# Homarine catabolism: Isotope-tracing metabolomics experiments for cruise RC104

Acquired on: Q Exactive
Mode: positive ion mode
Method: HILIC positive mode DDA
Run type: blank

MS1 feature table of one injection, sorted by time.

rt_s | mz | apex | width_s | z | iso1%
1201 | 142.0479 | 1.9e4 | 21 | - | -
1201 | 544.9376 | 9.0e3 | 38 | - | -
1201 | 603.8934 | 6.8e3 | 12 | - | -
1203 | 359.1380 | 8.9e3 | 17 | - | -
1203 | 211.1076 | 5.8e3 | 6 | - | -
1204 | 253.9521 | 9.5e3 | 108 | - | -
1204 | 300.9652 | 8.1e3 | 12 | - | -
1204 | 140.0167 | 8.0e3 | 34 | - | -
1204 | 184.0317 | 8.0e3 | 9 | - | -
1204 | 201.0011 | 7.9e3 | 31 | - | -
1204 | 409.9837 | 7.0e3 | 26 | - | -
1204 | 98.0605 | 5.8e3 | 13 | - | -
1205 | 188.9232 | 1.0e4 | 56 | - | -
1205 | 178.1225 | 1.0e4 | 60 | - | -
1205 | 268.9769 | 1.0e4 | 63 | - | -
1205 | 222.1124 | 8.4e3 | 12 | - | -
1205 | 648.8840 | 7.6e3 | 10 | - | -
1205 | 193.1334 | 6.6e3 | 42 | - | -
1207 | 172.1523 | 1.3e4 | 12 | - | -
1207 | 416.9776 | 1.1e4 | 90 | - | -
1207 | 223.0500 | 9.4e3 | 64 | - | -
1207 | 183.0806 | 7.4e3 | 13 | - | -
1207 | 142.9962 | 6.9e3 | 10 | - | -
1207 | 200.0446 | 6.7e3 | 10 | - | -
1207 | 197.9947 | 6.3e3 | 10 | - | -
1208 | 331.0104 | 9.4e3 | 21 | - | -
1208 | 191.9570 | 8.9e3 | 32 | - | -
1208 | 375.1157 | 8.6e3 | 17 | - | -
1210 | 153.0505 | 1.1e4 | 88 | - | -
1210 | 123.0654 | 1.0e4 | 77 | - | -
1210 | 196.9751 | 9.4e3 | 44 | - | -
1210 | 274.2738 | 5.8e3 | 13 | - | -
1210 | 178.0140 | 5.8e3 | 13 | - | -
1211 | 89.0602 | 9.2e3 | 101 | - | -
1211 | 226.1800 | 8.5e3 | 45 | - | -
1211 | 256.9755 | 7.0e3 | 14 | - | -
1213 | 180.9975 | 6.9e3 | 42 | - | -
1214 | 243.2065 | 8.7e3 | 44 | - | -
1214 | 280.9986 | 8.2e3 | 37 | - | -
1214 | 157.1335 | 7.7e3 | 23 | - | -
1214 | 164.6117 | 6.4e3 | 29 | - | -
1214 | 184.0373 | 5.8e3 | 11 | - | -
1214 | 289.9581 | 5.7e3 | 12 | - | -
1216 | 99.9709 | 1.2e4 | 43 | - | -
1216 | 222.9524 | 1.0e4 | 207 | - | -
1216 | 203.9555 | 8.2e3 | 23 | - | -
1216 | 124.0968 | 8.1e3 | 14 | - | -
1216 | 290.2685 | 6.4e3 | 14 | - | -
1217 | 156.9825 | 2.4e4 | 17 | - | -
1217 | 123.3942 | 1.4e4 | 24 | - | -
1217 | 261.9459 | 1.1e4 | 114 | - | -
1217 | 178.9626 | 9.4e3 | 25 | - | -
1217 | 178.0824 | 8.0e3 | 34 | - | -
1217 | 184.0315 | 7.6e3 | 6 | - | -
1217 | 83.0861 | 6.9e3 | 13 | - | -
1217 | 324.2165 | 5.9e3 | 13 | - | -
1218 | 199.1691 | 1.1e4 | 13 | - | -
1218 | 229.0720 | 9.5e3 | 92 | - | -
1218 | 642.8868 | 9.5e3 | 48 | - | -
1218 | 95.0189 | 8.6e3 | 11 | - | -
1218 | 280.0018 | 6.1e3 | 10 | - | -
1220 | 109.1015 | 1.1e4 | 25 | - | -
1220 | 110.0602 | 6.9e3 | 10 | - | -
1220 | 384.4024 | 6.9e3 | 46 | - | -
1221 | 142.0479 | 1.5e4 | 12 | - | -
1221 | 142.1226 | 8.7e3 | 6 | - | -
1221 | 226.1588 | 8.7e3 | 22 | - | -
1221 | 200.0341 | 8.4e3 | 11 | - | -
1221 | 213.2814 | 8.1e3 | 38 | - | -
1221 | 145.0188 | 5.9e3 | 24 | - | -
1221 | 382.9580 | 5.7e3 | 10 | - | -
1221 | 244.1905 | 5.6e3 | 8 | - | -
1222 | 244.0235 | 1.0e4 | 51 | - | -
1222 | 288.9998 | 9.0e3 | 14 | - | -
1222 | 75.0941 | 8.2e3 | 39 | - | -
1222 | 470.9378 | 7.3e3 | 17 | - | -
1222 | 167.0127 | 7.2e3 | 20 | - | -
1222 | 74.5311 | 7.1e3 | 14 | - | -
1222 | 312.0160 | 6.8e3 | 14 | - | -
1222 | 87.0558 | 6.1e3 | 22 | - | -
1224 | 319.1146 | 1.0e4 | 66 | - | -
1224 | 163.5244 | 8.1e3 | 44 | - | -
1224 | 308.9567 | 7.5e3 | 15 | - | -
1224 | 375.1156 | 7.2e3 | 6 | - | -
1224 | 200.0445 | 6.9e3 | 11 | - | -
1225 | 132.1019 | 1.1e4 | 64 | - | -
1225 | 88.0890 | 8.5e3 | 26 | - | -
1225 | 323.9336 | 6.3e3 | 13 | - | -
1227 | 344.9550 | 1.0e4 | 34 | - | -
1227 | 165.0508 | 8.7e3 | 38 | - | -
1227 | 141.0064 | 7.8e3 | 36 | - | -
1227 | 187.1262 | 7.8e3 | 11 | - | -
1227 | 495.8831 | 7.7e3 | 17 | - | -
1227 | 214.9020 | 6.6e3 | 45 | - | -
1227 | 151.1310 | 6.2e3 | 8 | - | -
1228 | 81.5211 | 1.2e4 | 51 | - | -
1228 | 283.9537 | 1.1e4 | 65 | - | -
1230 | 137.9802 | 1.3e4 | 39 | - | -
1230 | 115.0602 | 1.1e4 | 13 | - | -
1230 | 434.9291 | 8.6e3 | 31 | - | -
1230 | 163.0752 | 7.3e3 | 53 | - | -
1231 | 162.9289 | 1.2e4 | 46 | - | -
1232 | 468.9050 | 9.4e3 | 18 | - | -
1232 | 500.9470 | 8.6e3 | 15 | - | -
1232 | 330.9749 | 7.6e3 | 18 | - | -
1232 | 191.9570 | 7.6e3 | 48 | - | -
1232 | 88.0220 | 6.9e3 | 38 | - | -
1232 | 336.1225 | 6.9e3 | 12 | - | -
1232 | 226.0240 | 6.6e3 | 12 | - | -
1232 | 162.1276 | 6.6e3 | 29 | - | -
1232 | 234.1850 | 6.5e3 | 23 | - | -
1232 | 155.1065 | 5.9e3 | 15 | - | -
1232 | 238.0348 | 5.8e3 | 8 | - | -
1234 | 167.0431 | 1.2e4 | 41 | - | -
1234 | 123.0150 | 1.0e4 | 70 | - | -
1234 | 295.9775 | 8.7e3 | 13 | - | -
1234 | 203.0065 | 8.1e3 | 52 | - | -
1234 | 208.1906 | 5.8e3 | 8 | - | -
1235 | 198.0091 | 3.4e4 | 39 | - | -
1235 | 122.6880 | 1.5e4 | 68 | - | -
1235 | 158.1539 | 1.3e4 | 24 | - | -
1235 | 225.9839 | 1.1e4 | 66 | - | -
1235 | 525.8931 | 9.5e3 | 21 | - | -
1235 | 99.0920 | 8.5e3 | 31 | - | -
1235 | 232.1137 | 7.2e3 | 52 | - | -
1235 | 289.9580 | 7.1e3 | 25 | - | -
1235 | 100.0509 | 5.8e3 | 18 | - | -
1236 | 415.9812 | 1.1e4 | 86 | - | -
1236 | 118.1228 | 9.4e3 | 39 | - | -
1236 | 105.0743 | 8.2e3 | 22 | - | -
1236 | 426.9478 | 7.9e3 | 18 | - | -
1236 | 252.1438 | 7.8e3 | 14 | - | -
1236 | 409.9840 | 6.2e3 | 7 | - | -
1238 | 142.0479 | 1.6e4 | 17 | - | -
1238 | 311.9659 | 1.4e4 | 105 | - | -
1238 | 269.9737 | 9.5e3 | 42 | - | -
1238 | 201.0011 | 8.0e3 | 8 | - | -
1238 | 259.0081 | 7.8e3 | 10 | - | -
1238 | 142.1226 | 7.4e3 | 21 | - | -
1239 | 289.0001 | 8.7e3 | 8 | - | -
1239 | 241.0098 | 7.9e3 | 25 | - | -
1239 | 178.9626 | 6.9e3 | 15 | - | -
1239 | 74.5311 | 6.9e3 | 7 | - | -
1241 | 147.0916 | 1.3e4 | 12 | - | -
1241 | 140.0167 | 7.7e3 | 44 | - | -
1241 | 122.9700 | 7.5e3 | 10 | - | -
1242 | 183.0806 | 9.3e3 | 13 | - | -
1242 | 167.0127 | 8.1e3 | 17 | - | -
1242 | 241.9987 | 7.6e3 | 11 | - | -
1242 | 304.9927 | 5.6e3 | 10 | - | -
1243 | 324.2167 | 8.0e3 | 50 | - | -
1243 | 88.0888 | 7.6e3 | 16 | - | -
1245 | 95.0859 | 1.0e4 | 105 | - | -
1245 | 300.9653 | 1.0e4 | 13 | - | -
1245 | 500.9475 | 6.3e3 | 11 | - | -
1246 | 361.9189 | 6.5e3 | 11 | - | -
1248 | 319.1143 | 1.2e4 | 29 | - | -
1248 | 100.0397 | 1.1e4 | 196 | - | -
1248 | 106.0378 | 1.0e4 | 76 | - | -
1248 | 358.2008 | 9.9e3 | 22 | - | -
1248 | 283.9538 | 8.3e3 | 15 | - | -
1248 | 436.3416 | 6.7e3 | 24 | - | -
1249 | 178.0824 | 6.9e3 | 38 | - | -
1249 | 238.0347 | 6.8e3 | 10 | - | -
1249 | 147.0076 | 5.8e3 | 10 | - | -
1250 | 198.0091 | 3.4e4 | 29 | - | -
1250 | 73.0778 | 9.3e3 | 48 | - | -
1250 | 374.9618 | 9.1e3 | 15 | - | -
1250 | 200.0342 | 8.2e3 | 30 | - | -
1250 | 295.9775 | 6.3e3 | 10 | - | -
1252 | 269.9738 | 9.7e3 | 28 | - | -
1252 | 274.9977 | 8.4e3 | 33 | - | -
1252 | 187.1263 | 8.2e3 | 23 | - | -
1252 | 289.0000 | 8.1e3 | 40 | - | -
1252 | 394.0063 | 7.8e3 | 48 | - | -
1252 | 125.1074 | 7.5e3 | 70 | - | -
1252 | 470.9378 | 7.4e3 | 25 | - | -
1252 | 188.9232 | 7.0e3 | 11 | - | -
1253 | 127.0727 | 2.5e4 | 174 | - | -
1253 | 558.9172 | 1.1e4 | 84 | - | -
1253 | 117.1024 | 9.0e3 | 61 | - | -
1254 | 123.3943 | 1.3e4 | 25 | - | -
1254 | 245.0197 | 1.1e4 | 50 | - | -
1254 | 151.1310 | 8.5e3 | 21 | - | -
1254 | 109.0763 | 8.1e3 | 31 | - | -
1254 | 125.0822 | 5.9e3 | 10 | - | -
1254 | 197.9948 | 5.8e3 | 7 | - | -
1254 | 226.1588 | 5.6e3 | 16 | - | -
1256 | 88.0890 | 9.4e3 | 26 | - | -
1256 | 330.9750 | 8.5e3 | 25 | - | -
1256 | 344.9550 | 8.3e3 | 40 | - | -
1256 | 214.9711 | 7.5e3 | 14 | - | -
1256 | 309.9537 | 7.3e3 | 42 | - | -
1256 | 193.1335 | 6.9e3 | 23 | - | -
1256 | 214.9020 | 6.7e3 | 17 | - | -
1256 | 665.8586 | 6.7e3 | 10 | - | -
1256 | 200.0446 | 6.1e3 | 29 | - | -
1257 | 290.2686 | 8.7e3 | 21 | - | -
1257 | 180.9975 | 7.1e3 | 15 | - | -
1257 | 289.9580 | 6.0e3 | 16 | - | -
1259 | 254.9986 | 1.0e4 | 142 | - | -
1259 | 197.0168 | 8.6e3 | 44 | - | -
1259 | 164.6119 | 6.3e3 | 17 | - | -
1259 | 285.9884 | 5.7e3 | 11 | - | -
1260 | 123.0490 | 3.1e4 | 11 | - | -
1260 | 115.0601 | 9.9e3 | 23 | - | -
1260 | 499.9509 | 7.8e3 | 43 | - | -
1260 | 169.0470 | 7.4e3 | 37 | - | -
1260 | 426.9481 | 5.9e3 | 12 | - | -
1261 | 137.0559 | 1.1e4 | 62 | - | -
1261 | 280.0018 | 9.0e3 | 19 | - | -
1261 | 454.9600 | 6.8e3 | 22 | - | -
1261 | 172.9582 | 5.6e3 | 8 | - | -
1263 | 156.9825 | 2.3e4 | 5 | - | -
1263 | 223.0963 | 1.8e4 | 260 | - | -
1263 | 202.9970 | 1.1e4 | 19 | - | -
1263 | 331.0105 | 1.0e4 | 29 | - | -
1263 | 126.0204 | 7.3e3 | 24 | - | -
1263 | 163.5245 | 7.2e3 | 19 | - | -
1263 | 234.1850 | 7.0e3 | 12 | - | -
1263 | 354.9774 | 6.9e3 | 27 | - | -
1263 | 241.0223 | 6.3e3 | 11 | - | -
1264 | 135.1015 | 1.2e4 | 189 | - | -
1264 | 167.0613 | 1.2e4 | 14 | - | -
1264 | 104.0495 | 8.1e3 | 12 | - | -
1264 | 253.9521 | 7.7e3 | 30 | - | -
1264 | 213.2814 | 6.8e3 | 19 | - | -
1265 | 315.0034 | 9.5e3 | 67 | - | -
1265 | 127.0172 | 7.3e3 | 31 | - | -
1265 | 105.0743 | 7.1e3 | 18 | - | -
1265 | 100.0509 | 6.6e3 | 21 | - | -
1265 | 141.0064 | 6.2e3 | 9 | - | -
1265 | 747.8304 | 5.5e3 | 19 | - | -
1267 | 196.9750 | 9.8e3 | 27 | - | -
1268 | 226.0530 | 9.7e3 | 50 | - | -
1268 | 295.9777 | 7.6e3 | 41 | - | -
1268 | 345.9155 | 6.7e3 | 12 | - | -
1269 | 289.9839 | 8.6e3 | 16 | - | -
1269 | 72.0853 | 7.4e3 | 10 | - | -
1269 | 88.0220 | 5.9e3 | 11 | - | -
1271 | 123.0490 | 3.1e4 | 10 | - | -
1271 | 242.9955 | 8.2e3 | 25 | - | -
1271 | 178.1225 | 8.0e3 | 18 | - | -
1271 | 112.0873 | 7.9e3 | 50 | - | -
1272 | 184.0316 | 7.0e3 | 22 | - | -
1274 | 331.0104 | 7.7e3 | 23 | - | -
1274 | 199.1692 | 6.2e3 | 21 | - | -
1275 | 434.9292 | 8.6e3 | 29 | - | -
1275 | 642.8869 | 8.1e3 | 34 | - | -
1275 | 495.8829 | 6.2e3 | 14 | - | -
1276 | 83.0392 | 1.4e4 | 18 | - | -
1276 | 161.1072 | 8.5e3 | 19 | - | -
1276 | 187.1262 | 7.5e3 | 11 | - | -
1276 | 181.9387 | 5.7e3 | 8 | - | -
1276 | 499.9508 | 5.6e3 | 8 | - | -
1278 | 177.0545 | 1.7e4 | 132 | - | -
1278 | 544.9376 | 8.5e3 | 50 | - | -
1279 | 165.0508 | 1.0e4 | 80 | - | -
1279 | 359.1382 | 8.8e3 | 7 | - | -
1279 | 290.2686 | 8.8e3 | 28 | - | -
1279 | 280.9986 | 8.6e3 | 35 | - | -
1279 | 358.2007 | 7.7e3 | 36 | - | -
1279 | 183.0806 | 7.6e3 | 42 | - | -
1279 | 200.0341 | 7.0e3 | 23 | - | -
1281 | 156.9906 | 2.3e4 | 10 | - | -
1281 | 186.9439 | 2.2e4 | 17 | - | -
1281 | 156.0766 | 8.1e3 | 21 | - | -
1281 | 121.9731 | 7.8e3 | 14 | - | -
1281 | 109.1014 | 6.9e3 | 22 | - | -
1281 | 240.0140 | 6.0e3 | 14 | - | -
1282 | 142.0480 | 1.7e4 | 26 | - | -
1282 | 502.9143 | 1.1e4 | 197 | - | -
1282 | 72.0775 | 8.3e3 | 16 | - | -
1282 | 226.1587 | 5.6e3 | 11 | - | -
1283 | 91.0295 | 1.9e4 | 115 | - | -
1283 | 88.0888 | 8.0e3 | 21 | - | -
1285 | 125.0469 | 1.4e4 | 83 | - | -
1285 | 81.5211 | 1.1e4 | 51 | - | -
1285 | 143.1542 | 9.5e3 | 45 | - | -
1285 | 181.1626 | 6.9e3 | 24 | - | -
1285 | 149.0596 | 6.9e3 | 17 | - | -
1285 | 289.9582 | 6.6e3 | 15 | - | -
1285 | 143.1066 | 6.1e3 | 11 | - | -
1286 | 236.0737 | 1.6e4 | 133 | - | -
1286 | 106.0378 | 9.8e3 | 83 | - | -
1286 | 329.9639 | 9.8e3 | 247 | - | -
1286 | 73.0779 | 8.8e3 | 10 | - | -
1286 | 241.0098 | 7.9e3 | 13 | - | -
1286 | 179.0636 | 6.9e3 | 11 | - | -
1288 | 169.0469 | 8.8e3 | 17 | - | -
1288 | 300.9652 | 7.6e3 | 25 | - | -
1288 | 159.9746 | 6.5e3 | 12 | - | -
1288 | 470.9376 | 5.7e3 | 17 | - | -
1289 | 91.5428 | 2.2e4 | 27 | - | -
1289 | 83.0391 | 1.2e4 | 15 | - | -
1289 | 175.9898 | 1.0e4 | 10 | - | -
1289 | 179.0538 | 9.8e3 | 65 | - | -
1289 | 99.0920 | 8.0e3 | 20 | - | -
1289 | 234.1851 | 7.9e3 | 11 | - | -
1289 | 648.8844 | 7.0e3 | 14 | - | -
1289 | 126.0203 | 6.8e3 | 17 | - | -
1291 | 123.0491 | 3.2e4 | 15 | - | -
1291 | 123.3942 | 1.7e4 | 25 | - | -
1291 | 123.0655 | 1.2e4 | 43 | - | -
1291 | 301.9516 | 9.8e3 | 29 | - | -
1291 | 213.2813 | 8.3e3 | 27 | - | -
1291 | 88.0891 | 8.3e3 | 29 | - | -
1291 | 289.9839 | 7.9e3 | 17 | - | -
1291 | 223.0500 | 7.8e3 | 38 | - | -
1291 | 163.5244 | 7.7e3 | 15 | - | -
1291 | 125.0821 | 7.2e3 | 11 | - | -
1292 | 156.9825 | 2.7e4 | 74 | - | -
1292 | 158.1539 | 1.2e4 | 87 | - | -
1292 | 75.0941 | 8.6e3 | 40 | - | -
1292 | 519.8882 | 8.4e3 | 18 | - | -
1292 | 241.0224 | 7.3e3 | 37 | - | -
1292 | 178.9627 | 7.3e3 | 18 | - | -
1292 | 162.1276 | 6.8e3 | 12 | - | -
1292 | 117.1388 | 6.3e3 | 10 | - | -
1293 | 525.8926 | 1.1e4 | 28 | - | -
1293 | 512.8945 | 9.5e3 | 10 | - | -
1293 | 309.9534 | 9.2e3 | 31 | - | -
1293 | 230.0843 | 8.3e3 | 90 | - | -
1293 | 359.1381 | 7.7e3 | 10 | - | -
1293 | 103.5512 | 7.7e3 | 17 | - | -
1295 | 253.9521 | 9.3e3 | 55 | - | -
1295 | 118.1228 | 9.1e3 | 34 | - | -
1295 | 132.1494 | 8.8e3 | 12 | - | -
1295 | 72.0853 | 8.5e3 | 8 | - | -
1295 | 294.9785 | 5.9e3 | 18 | - | -
1296 | 254.9654 | 1.1e4 | 140 | - | -
1297 | 81.5211 | 1.1e4 | 21 | - | -
1297 | 172.9582 | 5.6e3 | 12 | - | -
1299 | 198.0091 | 3.6e4 | 31 | - | -
1300 | 253.9646 | 3.4e4 | 487 | - | -
1300 | 178.1225 | 1.1e4 | 16 | - | -
1300 | 104.0494 | 8.8e3 | 65 | - | -
1300 | 74.1011 | 7.6e3 | 17 | - | -
1300 | 179.0636 | 7.0e3 | 11 | - | -
1300 | 330.9750 | 6.4e3 | 7 | - | -
1300 | 144.0430 | 6.2e3 | 18 | - | -
1302 | 416.9776 | 1.0e4 | 88 | - | -
1302 | 226.1800 | 8.2e3 | 17 | - | -
1302 | 221.9866 | 7.5e3 | 16 | - | -
1302 | 286.9851 | 7.0e3 | 28 | - | -
1302 | 141.0220 | 6.5e3 | 8 | - | -
1303 | 123.0653 | 1.0e4 | 34 | - | -
1303 | 132.1019 | 9.9e3 | 110 | - | -
1303 | 243.2065 | 8.5e3 | 30 | - | -
1303 | 315.0032 | 7.7e3 | 8 | - | -
1303 | 98.9888 | 6.8e3 | 45 | - | -
1304 | 111.5410 | 9.1e3 | 23 | - | -
1304 | 178.0823 | 8.2e3 | 21 | - | -
1304 | 344.9549 | 7.6e3 | 15 | - | -
1304 | 197.1283 | 6.6e3 | 17 | - | -
1304 | 232.1137 | 6.5e3 | 32 | - | -
1304 | 241.9987 | 6.4e3 | 10 | - | -
1306 | 198.0092 | 3.5e4 | 22 | - | -
1306 | 159.0303 | 1.9e4 | 151 | - | -
1306 | 123.0151 | 1.1e4 | 61 | - | -
1306 | 167.0126 | 9.0e3 | 66 | - | -
1306 | 242.9955 | 8.6e3 | 23 | - | -
1306 | 319.1152 | 7.1e3 | 10 | - | -
1307 | 304.9366 | 1.0e4 | 76 | - | -
1307 | 186.1851 | 1.0e4 | 59 | - | -
1307 | 203.0065 | 7.2e3 | 30 | - | -
1307 | 191.9571 | 7.2e3 | 7 | - | -
1307 | 244.1905 | 6.6e3 | 8 | - | -
1307 | 289.9581 | 6.3e3 | 10 | - | -
1308 | 313.1430 | 1.0e4 | 59 | - | -
1308 | 498.9145 | 8.3e3 | 33 | - | -
1308 | 244.9343 | 8.2e3 | 12 | - | -
1308 | 122.9695 | 7.4e3 | 15 | - | -
1308 | 520.3544 | 7.0e3 | 16 | - | -
1310 | 123.0316 | 3.2e4 | 9 | - | -
1310 | 436.3417 | 2.9e4 | 7 | - | -
1310 | 74.5311 | 1.3e4 | 36 | - | -
1310 | 280.9986 | 8.3e3 | 21 | - | -
1310 | 290.2686 | 6.6e3 | 20 | - | -
1310 | 274.2737 | 6.4e3 | 10 | - | -
1311 | 142.0478 | 1.6e4 | 15 | - | -
1311 | 125.1073 | 9.9e3 | 49 | - | -
1311 | 649.8815 | 8.6e3 | 47 | - | -
1311 | 280.0017 | 8.3e3 | 11 | - | -
1311 | 512.8944 | 8.1e3 | 20 | - | -
1311 | 200.0049 | 6.4e3 | 15 | - | -
1312 | 123.3942 | 1.3e4 | 11 | - | -
1312 | 343.2951 | 1.1e4 | 63 | - | -
1312 | 525.8927 | 1.0e4 | 25 | - | -
1312 | 558.9175 | 9.1e3 | 25 | - | -
1314 | 115.0600 | 1.1e4 | 13 | - | -
1314 | 238.9506 | 9.0e3 | 37 | - | -
1314 | 181.9942 | 8.9e3 | 193 | - | -
1314 | 330.9750 | 6.5e3 | 8 | - | -
1314 | 468.9047 | 6.5e3 | 25 | - | -
1315 | 309.9534 | 9.1e3 | 55 | - | -
1315 | 183.0806 | 8.7e3 | 26 | - | -
1315 | 223.0500 | 8.5e3 | 35 | - | -
1317 | 375.1156 | 6.2e3 | 14 | - | -
1318 | 140.0167 | 9.1e3 | 60 | - | -
